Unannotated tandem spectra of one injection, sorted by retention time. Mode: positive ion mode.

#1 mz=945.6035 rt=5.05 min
229.073   54
279.126   74
291.125   42
297.139   41
331.158   100
349.168   84
355.188   42
367.176   46
635.383   56
659.377   49

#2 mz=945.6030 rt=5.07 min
211.062   49
229.073   32
279.126   51
291.126   40
309.136   54
331.157   87
349.168   100
367.175   40
635.380   44
659.382   32

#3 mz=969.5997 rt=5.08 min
291.128   24
309.136   40
331.156   66
332.157   26
349.166   100
350.172   20
351.174   25
355.183   32
367.177   31
659.381   36

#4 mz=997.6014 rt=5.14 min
217.083   16
229.081   35
245.112   14
257.107   11
337.175   34
355.183   56
377.167   20
379.187   18
687.381   100
688.384   60

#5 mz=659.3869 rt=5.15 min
229.076   17
241.073   35
331.161   35
348.138   25
349.169   100
350.170   22
351.244   19
365.144   35
367.173   63
393.219   29

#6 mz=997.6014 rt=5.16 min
229.082   17
245.116   12
309.144   16
337.173   34
338.178   12
355.182   24
377.171   30
687.377   100
688.385   35
689.391   14

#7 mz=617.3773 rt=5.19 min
206.128   18
207.099   91
208.098   20
247.130   38
287.158   18
309.202   85
310.205   15
315.192   28
333.202   100
334.205   25

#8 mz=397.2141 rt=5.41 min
107.085   7
210.973   7
315.263   9
319.223   8
344.810   7
360.231   6
361.235   100
362.141   7
362.241   35
395.239   15

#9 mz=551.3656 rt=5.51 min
263.131   34
275.201   9
281.141   40
295.157   43
296.160   14
299.151   11
313.168   59
314.170   11
331.177   13
551.362   100

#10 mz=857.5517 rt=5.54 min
295.154   10
301.174   100
302.176   19
313.168   21
349.164   12
573.343   11
579.361   10
587.360   15
605.372   12
857.542   20

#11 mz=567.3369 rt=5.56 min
179.067   12
279.103   20
279.192   100
280.197   18
297.116   19
309.202   30
311.132   10
329.141   10
535.305   13
567.332   36

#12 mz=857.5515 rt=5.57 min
295.158   19
301.174   100
302.176   23
313.167   16
349.171   12
551.359   14
579.357   16
587.361   13
605.372   24
857.542   43

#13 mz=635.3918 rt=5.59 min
169.903   5
241.080   5
301.174   100
302.175   22
332.254   6
361.173   22
362.185   7
379.187   15
380.183   16
380.276   23

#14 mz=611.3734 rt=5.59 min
213.125   19
231.099   48
279.191   95
280.194   27
301.174   68
302.174   12
339.193   32
355.165   10
357.202   100
358.208   33

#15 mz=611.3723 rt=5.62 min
231.099   15
279.193   63
280.198   22
301.174   100
302.179   23
339.195   28
348.218   16
357.201   72
358.205   32
469.259   15

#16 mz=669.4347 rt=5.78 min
135.077   15
206.128   31
227.100   22
228.110   36
245.113   20
335.218   41
339.189   13
357.201   100
358.207   45
359.216   21

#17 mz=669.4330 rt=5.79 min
173.054   11
206.128   27
228.110   25
253.159   11
335.220   65
336.225   11
339.188   20
357.202   100
358.207   32
359.220   42

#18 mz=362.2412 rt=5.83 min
95.084   40
117.074   38
181.105   39
220.148   38
229.157   37
265.212   47
298.140   41
359.219   50
360.216   53
362.236   100

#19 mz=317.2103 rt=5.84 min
161.133   7
171.112   6
223.170   7
237.167   5
299.198   7
300.205   6
301.229   9
313.170   9
315.190   16
317.206   100

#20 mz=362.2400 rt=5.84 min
180.080   13
229.087   15
263.131   15
265.208   21
295.222   13
319.194   11
327.097   12
359.220   16
360.221   16
362.235   100

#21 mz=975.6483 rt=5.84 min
229.073   26
251.095   50
269.106   49
333.172   86
351.182   100
369.193   56
370.196   28
505.280   30
545.317   41
645.406   35

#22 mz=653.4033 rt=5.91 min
207.099   15
229.079   30
337.219   26
339.190   24
341.169   100
342.177   18
343.226   15
344.221   22
359.215   28
361.231   78

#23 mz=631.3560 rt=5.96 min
135.077   8
207.097   19
317.135   7
319.187   100
320.189   25
333.209   8
335.151   25
335.219   25
353.162   17
631.346   11

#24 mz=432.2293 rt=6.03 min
107.081   5
143.091   7
145.099   5
147.076   5
161.050   5
241.198   5
255.068   7
319.194   5
328.156   6
432.226   100

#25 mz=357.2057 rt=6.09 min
133.100   63
159.034   43
159.118   39
163.105   59
185.134   43
216.121   45
230.980   40
271.133   100
275.201   45
279.196   52

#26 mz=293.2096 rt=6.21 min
88.881   6
99.080   6
133.095   5
149.135   6
165.122   8
171.117   6
173.101   6
227.172   6
277.215   23
293.208   100

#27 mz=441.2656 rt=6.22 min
161.033   9
165.086   9
231.004   11
243.135   8
285.093   10
293.096   9
294.218   12
316.161   13
439.128   9
441.264   100

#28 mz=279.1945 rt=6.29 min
95.084   7
107.086   6
149.022   21
196.133   7
231.090   7
245.227   12
263.240   10
277.142   9
277.212   8
279.193   100

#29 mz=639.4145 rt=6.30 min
275.117   12
301.173   38
322.218   9
355.154   9
361.238   11
362.243   11
375.198   11
553.295   9
637.386   16
639.411   100

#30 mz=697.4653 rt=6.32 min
257.110   9
339.192   7
341.206   8
359.218   27
360.217   7
361.234   100
362.240   33
383.218   22
385.235   21
386.238   10

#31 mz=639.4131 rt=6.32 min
191.067   10
301.173   16
323.188   11
337.234   12
353.200   13
357.186   14
359.220   22
361.234   26
363.244   10
639.406   100

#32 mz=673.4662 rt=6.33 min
149.091   7
191.067   23
235.129   24
337.234   35
338.237   9
341.205   11
359.218   100
360.220   22
361.232   70
362.237   17

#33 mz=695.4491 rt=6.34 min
235.128   20
359.219   39
360.220   26
361.233   100
362.239   20
363.195   15
377.204   14
381.196   23
383.216   61
384.226   14

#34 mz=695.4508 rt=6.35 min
191.068   21
235.131   29
257.110   17
341.207   16
359.217   60
360.219   23
361.231   100
362.237   15
383.217   61
385.236   16

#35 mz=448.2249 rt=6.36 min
163.110   13
235.127   23
249.042   8
263.147   9
315.188   8
320.225   13
337.232   31
338.237   27
432.150   8
448.221   100

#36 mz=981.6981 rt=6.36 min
239.095   37
257.105   88
275.117   47
335.186   48
353.200   74
371.210   80
535.328   32
667.442   100
668.443   38
673.457   32

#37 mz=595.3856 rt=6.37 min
235.130   12
279.192   38
279.234   30
280.192   12
281.161   12
297.234   16
319.230   11
337.232   39
338.237   13
595.381   100

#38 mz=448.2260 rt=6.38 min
223.126   5
231.061   5
235.128   5
293.102   5
337.237   31
353.198   5
364.171   4
379.215   4
411.259   5
448.223   100

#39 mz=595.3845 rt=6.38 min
93.001   6
155.075   6
235.132   9
258.113   6
279.191   32
279.232   6
280.193   9
331.174   9
337.235   11
595.380   100

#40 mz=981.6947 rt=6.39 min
257.105   62
275.118   55
335.190   71
353.198   100
354.206   26
359.220   23
371.209   40
535.335   27
667.441   66
668.446   40

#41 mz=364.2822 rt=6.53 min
131.094   45
158.968   44
213.056   42
234.140   45
271.209   38
286.182   40
320.253   50
362.239   100
362.298   52
362.687   39

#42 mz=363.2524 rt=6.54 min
105.070   2
177.133   2
193.080   3
194.098   2
233.117   3
234.146   2
336.088   2
346.286   2
361.232   15
363.250   100

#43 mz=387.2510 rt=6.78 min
126.128   8
181.132   8
247.177   9
257.111   34
327.223   8
329.246   8
385.235   9
385.292   12
385.360   9
387.250   100

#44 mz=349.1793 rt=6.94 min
125.098   7
151.120   9
235.130   13
236.139   7
261.145   10
281.939   7
291.140   8
333.270   7
347.246   17
349.178   100

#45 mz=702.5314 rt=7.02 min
240.057   1
335.219   1
348.287   100
349.290   26
350.291   4
376.250   1
377.229   69
378.233   16
379.238   2
380.240   2

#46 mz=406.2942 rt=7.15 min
241.118   6
264.910   6
276.197   7
310.177   6
316.228   7
346.298   6
367.986   6
390.196   6
404.313   14
406.293   100

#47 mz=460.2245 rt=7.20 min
127.041   6
145.104   5
155.025   43
158.026   9
222.027   5
279.192   6
281.715   5
325.253   5
363.161   6
460.220   100

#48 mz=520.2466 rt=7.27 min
136.034   4
164.068   3
189.158   3
206.184   5
246.121   3
256.000   3
334.387   3
459.488   4
479.096   3
520.243   100

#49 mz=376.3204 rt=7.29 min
102.050   8
158.971   6
223.093   5
291.160   5
297.175   5
309.171   7
310.176   6
333.278   5
340.290   5
376.317   100

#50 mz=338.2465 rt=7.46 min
149.094   6
219.254   3
235.130   32
236.128   4
301.291   5
313.188   3
319.294   4
320.305   3
336.326   4
338.244   100

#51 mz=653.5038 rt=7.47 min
175.115   5
235.129   10
236.130   4
337.232   18
338.244   100
339.247   30
340.243   7
516.307   4
594.283   6
617.538   7

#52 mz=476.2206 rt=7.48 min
129.026   2
131.004   2
171.020   8
228.179   2
238.025   2
279.193   5
430.210   3
431.214   2
432.210   2
476.217   100

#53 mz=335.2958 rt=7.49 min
97.100   31
133.095   32
139.118   38
179.179   34
194.131   32
235.128   46
294.164   38
301.283   51
319.301   100
320.302   56

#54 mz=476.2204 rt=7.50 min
107.050   2
135.043   1
143.026   1
171.019   4
206.191   2
279.192   5
280.195   1
430.207   5
432.210   2
476.217   100

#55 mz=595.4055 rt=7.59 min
301.193   7
317.178   100
318.182   25
321.175   7
323.194   7
333.173   6
335.192   38
336.195   7
358.207   7
459.173   6

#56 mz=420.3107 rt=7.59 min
123.120   6
188.106   5
189.101   6
323.198   11
324.202   9
386.304   11
387.307   5
401.263   7
418.294   5
420.309   100

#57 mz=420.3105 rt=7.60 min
96.043   4
142.120   4
248.189   6
283.191   4
289.170   5
323.192   12
333.209   5
357.107   4
418.398   4
420.308   100

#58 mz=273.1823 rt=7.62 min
126.137   7
132.116   8
187.146   7
209.190   8
211.203   11
212.209   14
229.213   11
230.220   51
248.228   8
273.179   100

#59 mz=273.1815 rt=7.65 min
95.089   3
118.091   3
211.204   3
212.206   13
229.217   11
230.218   39
231.218   5
248.228   6
249.237   2
273.179   100

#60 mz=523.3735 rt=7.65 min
145.104   6
174.032   6
273.180   100
274.185   26
277.141   6
297.192   6
311.194   6
385.770   6
520.249   7
523.371   56

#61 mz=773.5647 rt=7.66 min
165.030   11
273.107   13
273.178   100
274.179   21
317.177   74
318.180   11
335.190   27
420.302   11
545.379   48
773.559   60

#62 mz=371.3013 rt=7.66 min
123.963   58
144.015   57
170.001   54
174.989   67
237.115   57
275.207   78
305.140   100
308.161   57
314.112   60
328.166   60

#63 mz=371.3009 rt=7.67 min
160.987   42
166.131   43
176.984   46
217.052   52
273.180   100
274.187   76
275.209   46
307.135   41
343.345   42
369.393   48

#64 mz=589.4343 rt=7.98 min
142.037   7
151.108   7
185.118   6
305.188   8
307.224   100
308.226   28
348.263   6
438.834   7
477.220   6
547.424   6

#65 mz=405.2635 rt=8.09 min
133.077   7
149.131   5
243.232   6
299.189   9
317.206   6
351.391   8
359.198   8
367.174   12
368.208   6
405.261   100

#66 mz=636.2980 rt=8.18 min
226.950   15
475.212   19
549.242   18
561.258   16
577.284   19
579.260   20
607.255   54
608.258   32
609.263   19
636.292   100

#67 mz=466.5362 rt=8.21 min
177.115   8
227.088   8
343.226   8
353.258   11
354.278   11
414.003   8
424.099   15
425.149   8
450.817   8
466.531   100

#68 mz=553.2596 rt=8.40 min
103.052   7
122.104   6
169.128   5
226.956   6
239.888   8
293.184   6
365.273   5
369.091   6
426.242   5
553.253   100

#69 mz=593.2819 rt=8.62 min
263.126   72
335.224   31
447.236   35
459.253   31
461.228   31
505.227   49
533.254   100
533.322   38
534.266   53
547.232   43

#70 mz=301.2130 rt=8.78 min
123.116   4
154.142   4
240.236   8
257.246   20
258.249   57
259.254   6
259.291   4
275.255   7
299.312   8
301.212   100

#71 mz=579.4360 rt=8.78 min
254.928   3
301.177   4
301.211   100
302.214   29
320.295   3
342.237   4
494.155   3
546.712   3
577.348   5
579.432   71

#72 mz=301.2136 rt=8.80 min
103.076   1
117.090   1
202.189   1
239.234   2
240.239   5
257.246   11
258.250   21
259.251   5
276.260   5
301.211   100

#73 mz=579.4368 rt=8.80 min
186.912   3
266.055   4
301.211   100
302.215   25
303.119   3
376.113   3
378.936   3
492.325   2
577.366   3
579.432   71

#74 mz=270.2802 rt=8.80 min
179.896   5
189.912   5
229.241   6
241.843   5
244.867   5
256.858   5
270.279   100

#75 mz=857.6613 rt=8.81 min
221.088   3
257.126   4
301.211   100
302.212   17
449.344   4
515.236   4
579.437   5
599.500   4
600.300   4
857.652   28

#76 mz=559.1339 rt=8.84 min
169.017   3
204.047   3
301.175   3
301.211   100
302.215   16
303.222   4
331.221   3
342.235   5
515.055   2
559.133   12

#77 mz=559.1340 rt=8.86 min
288.925   5
301.210   100
302.215   27
303.213   4
305.174   4
371.281   5
396.068   5
445.055   4
492.161   5
559.128   5

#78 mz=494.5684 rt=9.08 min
113.141   8
226.947   12
288.921   9
313.199   8
356.911   7
362.932   10
381.302   13
382.304   8
492.548   18
494.565   100

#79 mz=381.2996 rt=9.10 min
109.100   5
143.090   3
211.037   3
255.161   5
264.172   4
331.216   6
365.334   4
378.279   3
378.789   5
381.297   100

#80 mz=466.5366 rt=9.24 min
211.949   4
226.948   4
242.285   10
330.928   4
336.166   4
345.084   5
370.101   6
372.283   4
425.344   4
466.534   100

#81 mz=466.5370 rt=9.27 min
135.098   3
167.855   3
214.252   3
223.022   3
243.284   4
277.138   3
305.032   3
431.171   3
442.117   3
466.533   100

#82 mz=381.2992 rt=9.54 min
100.078   21
121.066   18
172.118   15
211.138   15
243.216   16
295.199   18
326.026   16
370.963   17
379.323   22
381.299   100

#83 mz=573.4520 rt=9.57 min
184.893   5
216.973   5
263.138   8
266.146   5
442.406   6
481.321   5
504.871   5
540.851   5
543.799   5
573.448   100

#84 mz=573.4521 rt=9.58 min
158.966   6
284.049   3
302.220   3
356.912   4
424.905   3
437.189   6
532.345   3
550.256   3
571.375   5
573.450   100

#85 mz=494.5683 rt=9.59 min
165.059   8
226.951   10
288.919   9
362.928   8
381.285   7
382.164   7
424.892   7
449.805   7
457.261   7
494.565   100

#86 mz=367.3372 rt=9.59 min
79.911   13
110.059   10
133.100   16
145.098   17
159.123   10
161.126   10
163.157   11
201.164   13
255.216   10
367.335   100

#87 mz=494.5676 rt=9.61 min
144.015   5
158.966   5
226.949   10
241.191   4
270.315   5
288.917   5
373.325   5
492.309   8
492.561   7
494.568   100

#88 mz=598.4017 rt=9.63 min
166.088   5
210.113   6
226.955   7
252.279   5
358.270   6
430.916   5
461.261   6
571.004   5
596.426   8
598.398   100

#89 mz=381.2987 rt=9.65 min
100.088   9
126.140   11
135.043   8
171.114   9
189.161   14
190.909   11
243.949   8
269.200   9
355.341   9
381.295   100

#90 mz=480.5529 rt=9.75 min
154.120   7
162.938   6
229.271   7
256.302   11
270.313   7
278.847   6
321.142   6
429.718   6
477.404   6
480.550   100

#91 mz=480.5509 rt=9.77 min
149.092   5
270.314   4
323.221   5
323.289   6
329.239   6
344.866   5
405.115   5
415.946   5
440.336   6
480.549   100

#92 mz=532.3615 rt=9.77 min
133.084   9
158.966   10
226.951   17
329.247   8
343.160   10
362.926   9
463.267   12
481.260   9
529.377   9
532.356   100

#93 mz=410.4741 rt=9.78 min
186.227   8
240.906   9
342.236   8
359.251   9
371.168   9
385.305   9
392.362   9
396.366   9
407.305   9
410.472   100

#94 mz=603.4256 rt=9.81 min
128.058   22
239.241   26
246.083   24
271.157   22
329.250   39
341.305   27
465.212   100
547.270   47
578.255   26
603.418   88

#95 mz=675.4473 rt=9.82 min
211.055   12
318.134   12
397.171   12
466.521   12
477.316   13
508.375   14
629.405   11
672.448   14
673.414   13
675.446   100

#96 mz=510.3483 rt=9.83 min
116.052   6
329.237   5
331.254   4
361.794   5
373.214   6
442.900   5
468.255   5
507.365   6
508.579   63
510.344   100

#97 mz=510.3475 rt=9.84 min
124.993   12
144.075   9
169.196   10
351.204   9
373.208   11
463.323   11
507.854   15
508.581   97
508.828   11
510.343   100

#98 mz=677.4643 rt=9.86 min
223.133   13
335.256   17
425.257   15
573.412   26
613.405   14
631.421   15
643.460   28
659.444   17
675.438   15
677.458   100

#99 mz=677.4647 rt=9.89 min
223.127   13
426.264   11
507.369   11
573.410   14
631.410   9
643.450   21
644.458   10
659.454   11
675.445   17
677.459   100

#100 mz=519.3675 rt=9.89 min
207.094   21
209.046   10
211.135   9
226.956   9
267.163   12
473.831   9
500.453   11
517.372   9
517.546   13
519.364   100

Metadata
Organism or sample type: Cyanobacteria
MS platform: maXis
Study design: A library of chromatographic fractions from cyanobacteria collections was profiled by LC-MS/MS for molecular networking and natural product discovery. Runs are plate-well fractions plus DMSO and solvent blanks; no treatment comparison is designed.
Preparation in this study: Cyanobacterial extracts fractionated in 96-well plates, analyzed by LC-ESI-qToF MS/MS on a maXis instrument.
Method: LC-ESI-qToF MS/MS, maXis
Data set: Cyanobacteria
Repository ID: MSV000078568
